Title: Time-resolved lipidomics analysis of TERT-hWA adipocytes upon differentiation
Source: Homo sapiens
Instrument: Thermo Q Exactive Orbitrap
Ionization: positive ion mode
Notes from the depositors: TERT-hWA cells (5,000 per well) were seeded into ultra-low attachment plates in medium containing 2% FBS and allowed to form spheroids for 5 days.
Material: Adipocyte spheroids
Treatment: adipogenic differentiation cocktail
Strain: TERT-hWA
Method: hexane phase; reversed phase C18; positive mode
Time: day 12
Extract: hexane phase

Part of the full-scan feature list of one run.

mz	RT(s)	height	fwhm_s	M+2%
979.758	723	8.2e4	11	-
725.456	723	7.7e4	11	-
474.489	723	5.0e4	24	-
450.358	723	4.4e4	110	-
434.781	723	4.2e4	32	-
402.358	723	3.8e4	105	-
717.388	726	2.2e5	16	-
416.374	726	1.8e5	435	-
715.473	726	1.0e5	16	-
716.552	726	3.5e4	16	-
744.171	728	3.2e5	19	48
636.557	728	1.3e5	24	-
534.489	728	6.6e4	13	-
284.186	728	3.6e4	105	-
641.513	731	1.6e5	24	-
775.607	731	9.2e4	19	-
328.321	731	4.1e4	124	-
352.233	731	3.9e4	97	-
285.131	731	3.4e4	83	-
481.285	734	9.2e4	373	-
337.235	734	3.4e4	32	-
574.541	736	5.7e4	11	-
417.377	736	4.6e4	137	-
442.303	736	4.6e4	19	-
372.066	739	2.1e5	381	-
724.608	739	5.7e4	51	-
359.859	739	3.9e4	43	-
494.831	739	3.8e4	11	-
290.196	739	3.7e4	16	-
377.327	739	3.5e4	11	-
569.434	742	3.2e5	13	-
671.487	742	2.2e5	11	-
666.531	742	2.2e5	13	-
694.563	742	1.3e5	13	-
545.457	742	8.1e4	13	-
553.461	742	7.2e4	11	-
288.181	742	4.0e4	118	-
399.178	742	3.5e4	19	-
729.563	744	5.3e4	24	-
286.238	744	4.2e4	121	-
577.481	744	3.8e4	11	-
557.446	744	3.5e4	24	-
258.207	744	3.5e4	86	-
313.162	747	4.1e4	40	-
672.778	747	4.1e4	43	-
281.165	747	3.9e4	118	-
572.848	747	3.4e4	27	-
480.158	747	3.3e4	29	-
666.567	750	2.3e5	13	-
381.300	750	1.3e5	13	-
736.645	750	1.2e5	11	-
722.630	750	8.7e4	11	-
708.613	750	7.9e4	11	-
376.060	750	7.1e4	368	-
448.291	750	5.1e4	129	-
504.861	750	3.9e4	32	-
342.300	750	3.8e4	35	-
368.265	750	3.6e4	24	-
257.100	750	3.6e4	27	-
284.222	750	3.3e4	29	-
631.810	750	3.2e4	27	-
785.569	752	1.2e5	21	-
551.552	752	7.2e4	11	-
454.294	752	5.9e4	180	-
755.580	752	5.0e4	21	-
266.196	752	4.7e4	159	-
303.290	752	4.3e4	35	-
876.733	752	4.1e4	51	-
460.306	752	3.6e4	27	-
764.640	755	4.0e5	21	-
769.596	755	3.8e5	24	15
605.476	755	2.0e5	32	-
792.671	755	1.0e5	21	-
319.284	755	3.5e4	54	-
633.616	758	2.9e5	13	-
529.462	758	2.6e5	13	-
609.534	758	1.9e5	13	-
570.547	758	1.3e5	13	-
604.579	758	1.3e5	13	-
299.258	758	1.1e5	16	-
678.528	758	8.1e4	11	-
710.629	758	7.8e4	19	-
641.555	758	6.2e4	11	-
334.332	758	6.1e4	266	-
668.583	758	5.9e4	13	-
1021.769	758	5.3e4	16	-
384.348	758	5.3e4	88	-
696.614	758	4.9e4	13	-
305.253	758	4.4e4	51	-
436.858	758	4.0e4	43	-
269.175	758	3.8e4	121	-
759.555	760	4.0e5	19	18
712.609	760	2.0e5	22	-
597.486	760	1.5e5	11	-
620.562	760	8.4e4	11	-
353.268	760	6.7e4	16	-
626.482	760	5.5e4	16	-
274.201	760	5.4e4	236	-
807.690	760	4.8e4	30	-
283.226	760	3.9e4	22	-
271.152	760	3.6e4	16	-
678.567	763	3.0e5	30	-
717.564	763	2.1e5	22	-
706.598	763	1.0e5	19	-
811.642	763	8.2e4	22	-
698.593	763	7.2e4	16	-
752.640	763	5.4e4	86	-
733.538	763	5.3e4	21	-
497.425	763	4.5e4	185	-
284.994	763	3.4e4	29	-
775.498	766	3.7e5	13	-
791.470	766	2.0e5	11	-
683.522	766	2.0e5	24	-
803.637	766	1.7e5	19	-
269.136	766	4.5e4	161	-
600.520	769	3.3e5	30	-
533.458	769	1.2e5	11	-
563.445	769	1.2e5	21	-
606.480	769	7.1e4	24	-
621.449	769	5.8e4	27	-
476.906	769	4.2e4	35	-
781.674	769	4.1e4	16	-
329.230	769	3.9e4	11	-
368.872	769	3.8e4	21	-
558.488	771	1.4e5	19	-
480.841	771	1.2e5	747	-
775.530	771	1.1e5	16	-
798.683	771	1.1e5	21	-
369.352	771	1.0e5	19	-
488.504	771	8.7e4	21	-
790.656	771	5.6e4	16	-
586.520	771	5.0e4	16	-
422.290	771	4.7e4	22	-
974.812	771	4.1e4	83	-
317.305	771	3.9e4	22	-
749.482	774	2.3e5	22	-
535.475	774	1.8e5	11	-
618.545	774	1.1e5	13	-
943.737	774	8.2e4	27	-
470.812	774	7.2e4	492	-
456.230	774	6.4e4	183	-
778.656	774	6.2e4	88	-
460.306	774	6.0e4	21	-
346.010	774	5.9e4	288	-
804.673	774	5.8e4	24	-
495.834	774	4.8e4	260	-
334.837	774	4.3e4	132	-
492.441	776	3.7e5	16	-
590.552	776	3.4e5	16	-
647.410	776	1.9e5	13	-
776.561	776	1.3e5	11	-
614.819	776	1.3e5	763	-
781.516	776	1.3e5	11	-
604.564	776	1.1e5	16	-
1083.930	776	9.5e4	13	-
295.227	776	7.2e4	155	-
538.800	776	7.1e4	487	-
399.308	776	6.9e4	54	-
704.583	776	6.9e4	16	-
765.455	776	6.6e4	19	-
751.563	776	6.6e4	51	-
1099.902	776	6.3e4	13	-
719.855	776	5.8e4	174	-
465.378	776	5.7e4	287	-
270.978	776	5.1e4	283	-
265.180	776	4.9e4	30	-
489.877	776	4.8e4	13	-
723.513	776	4.6e4	16	-
439.872	776	4.6e4	62	-
316.212	776	4.5e4	53	-
556.861	779	3.4e5	443	-
274.882	779	1.0e5	744	-
393.288	779	7.9e4	51	-
453.398	779	7.9e4	248	-
276.119	779	6.4e4	489	-
268.176	779	6.2e4	67	-
631.810	779	5.7e4	38	-
434.781	779	5.2e4	38	-
260.194	779	4.4e4	188	-
786.254	782	1.1e5	11	-
616.816	782	8.6e4	709	-
415.273	782	6.8e4	183	-
271.153	782	4.4e4	51	-
272.222	785	4.8e4	161	-
269.175	785	4.6e4	46	-
666.568	787	2.0e5	24	-
388.255	787	6.1e4	412	-
530.516	787	6.0e4	11	-
606.787	787	4.2e4	48	-
305.253	787	4.2e4	24	-
441.298	790	1.7e5	191	-
671.523	790	1.1e5	19	-
599.465	790	1.1e5	13	-
594.510	790	9.1e4	11	-
774.574	790	8.3e4	11	-
391.108	790	3.9e4	45	-
716.468	793	4.1e5	19	-
734.479	793	2.9e5	13	-
762.510	793	2.4e5	11	-
668.584	793	8.6e4	16	-
739.432	793	7.9e4	11	-
661.480	793	6.9e4	11	-
384.208	793	6.5e4	373	-
350.987	793	4.7e4	177	-
337.235	793	3.6e4	32	-
640.552	795	2.9e5	21	-
645.507	795	2.1e5	21	-
659.501	795	2.0e5	16	-
393.299	795	1.9e5	185	-
351.100	795	1.7e5	62	-
738.547	795	1.2e5	13	-
743.502	795	1.0e5	11	-
666.604	795	9.1e4	16	-
775.530	795	7.6e4	11	-
759.476	795	6.6e4	11	-
348.990	795	5.3e4	183	-
476.906	795	3.9e4	29	-
450.358	795	3.7e4	22	-
603.523	798	3.7e5	16	-
624.642	798	7.2e4	24	-
757.595	798	4.4e4	29	-
276.217	798	3.9e4	13	-
652.672	801	1.8e5	16	-
596.610	801	1.2e5	19	-
728.582	801	8.4e4	11	-
639.660	801	6.9e4	19	-
514.877	801	4.7e4	188	-
762.821	801	4.1e4	78	-
751.564	801	3.9e4	13	-
640.587	803	2.0e5	19	-
818.189	803	1.4e5	19	76
339.289	803	7.5e4	19	-
577.519	806	9.0e4	13	-
349.060	806	4.7e4	102	-
280.212	806	4.0e4	40	-
567.892	806	3.7e4	32	-
529.463	809	3.2e5	16	-
829.631	809	1.1e5	13	-
787.642	809	9.8e4	21	-
429.262	809	4.7e4	29	-
293.174	809	4.1e4	38	-
439.873	809	3.7e4	16	-
394.302	811	5.5e4	180	-
674.776	811	3.9e4	19	-
672.777	811	3.8e4	35	-
607.471	814	2.0e5	16	-
573.851	814	7.7e4	188	-
764.677	814	5.8e4	21	-
438.349	814	5.2e4	54	-
251.164	814	4.4e4	70	-
409.331	817	6.2e4	16	-
252.217	817	5.2e4	191	-
863.675	817	4.4e4	13	-
478.179	817	4.4e4	54	-
288.217	817	4.1e4	54	-
278.132	817	3.5e4	21	-
811.642	819	2.0e5	54	-
726.287	819	1.2e5	13	-
807.690	819	1.1e5	59	-
744.528	819	1.0e5	13	-
352.248	819	5.3e4	40	-
252.997	819	4.9e4	86	-
858.721	819	4.8e4	13	-
682.488	819	4.6e4	11	-
335.175	819	4.4e4	37	-
455.314	819	4.2e4	29	-
777.814	819	3.9e4	16	-
266.196	822	4.5e4	43	-
305.252	822	4.2e4	32	-
311.147	822	3.7e4	32	-
727.530	825	1.1e5	11	-
462.147	825	6.3e4	161	-
271.033	825	5.2e4	43	-
299.147	825	4.9e4	56	-
711.553	827	3.4e5	19	-
704.582	827	1.6e5	13	-
735.554	827	1.3e5	13	-
738.625	827	1.2e5	16	-
320.316	827	7.6e4	432	-
563.822	827	4.8e4	48	-
417.378	827	4.3e4	29	-
730.599	830	1.7e5	16	-
792.672	830	1.7e5	32	-
797.628	830	1.7e5	27	-
734.629	830	1.1e5	35	-
267.158	830	5.2e4	377	-
300.217	830	4.7e4	183	-
786.574	833	3.5e5	13	27
538.381	833	2.0e5	13	-
791.530	833	1.9e5	13	-
814.605	833	1.2e5	11	-
855.646	833	7.7e4	11	-
659.476	835	1.2e5	13	-
431.918	835	7.5e4	473	-
906.826	835	4.7e4	193	-
301.162	835	4.3e4	43	-
359.859	835	4.1e4	51	-
696.613	838	3.9e5	16	-
383.315	838	3.2e5	13	-
549.488	838	3.0e5	16	-
832.703	838	2.2e5	43	-
1049.800	838	2.0e5	19	-
794.687	838	1.9e5	24	-
717.483	838	1.6e5	13	-
793.614	838	1.4e5	13	-
549.472	838	1.3e5	11	-
724.610	838	8.9e4	11	-
770.648	838	7.0e4	11	-
332.206	838	6.1e4	239	-
290.285	838	5.8e4	365	-
310.913	838	5.5e4	519	-
782.688	841	1.0e5	32	-
750.794	841	9.0e4	438	-
831.668	841	8.5e4	16	-
356.389	841	5.1e4	107	-
263.082	841	5.0e4	24	-
829.628	841	4.9e4	27	-
682.488	841	4.2e4	51	-
837.659	843	1.9e5	70	-
355.282	843	6.7e4	19	-
651.479	843	6.3e4	16	-
370.129	843	6.0e4	145	-
745.595	846	3.5e5	22	-
798.573	846	2.0e5	16	-
806.687	846	1.8e5	62	-
803.529	846	1.2e5	24	-
761.569	846	8.7e4	16	-
499.905	846	5.5e4	115	-
268.176	846	4.5e4	56	-
252.217	849	4.6e4	24	-
284.993	849	4.6e4	32	-
876.730	849	4.5e4	24	-
694.598	852	2.8e5	22	-
732.614	852	2.3e5	27	-
699.554	852	1.6e5	19	-
737.571	852	1.4e5	22	-
785.627	852	9.3e4	62	-
722.631	852	8.4e4	13	-
751.564	852	4.9e4	32	-
701.410	854	1.8e5	22	-
317.115	854	1.4e5	183	-
780.671	854	1.0e5	67	-
641.839	854	8.1e4	452	-
878.742	854	5.9e4	126	-
271.033	854	5.3e4	40	-
272.259	854	5.3e4	274	-
318.191	854	5.2e4	314	-
801.523	857	3.2e5	13	-
746.542	857	2.6e5	11	-
751.498	857	1.8e5	13	-
470.813	857	5.8e4	110	-
606.787	860	4.5e4	48	-
529.463	862	7.4e4	16	-
727.532	862	5.8e4	11	-
553.460	865	2.4e5	56	-
974.813	865	4.9e4	99	-
807.562	868	3.9e5	16	-
873.544	868	2.9e5	16	-
896.620	868	1.8e5	11	-
689.513	868	1.7e5	21	-
823.534	868	1.5e5	13	-
830.637	868	1.1e5	13	-
720.615	868	8.1e4	11	-
436.871	868	5.0e4	67	-
384.348	868	3.9e4	19	-
255.059	870	1.9e5	183	-
293.173	870	4.3e4	21	-
563.822	870	4.2e4	29	-
761.550	873	1.8e5	13	27
642.568	873	7.0e4	29	-
858.719	873	6.0e4	80	-
299.147	873	5.2e4	40	-
260.194	873	4.4e4	38	-
819.709	876	1.1e5	13	-
400.828	876	6.6e4	177	-
349.060	876	4.7e4	35	-
276.119	876	4.5e4	54	-
426.842	876	4.3e4	19	-
547.473	878	1.4e5	13	-
298.347	878	9.1e4	502	-
785.625	878	5.1e4	11	-
538.800	878	5.0e4	88	-
822.719	878	4.7e4	19	-
286.238	878	4.5e4	19	-
831.648	881	1.3e5	24	-
863.676	881	8.1e4	67	-
516.457	881	7.6e4	11	-
329.230	881	4.5e4	43	-
505.864	884	1.0e5	712	-
794.688	884	9.0e4	24	-
799.644	884	8.5e4	19	-
358.854	884	4.5e4	24	-
299.258	884	3.7e4	21	-
737.649	886	3.6e5	40	-
252.217	886	4.7e4	19	-
400.234	886	4.5e4	11	-
322.223	886	4.4e4	24	-
335.175	886	4.3e4	24	-
450.358	886	4.2e4	46	-
267.121	886	4.0e4	24	-
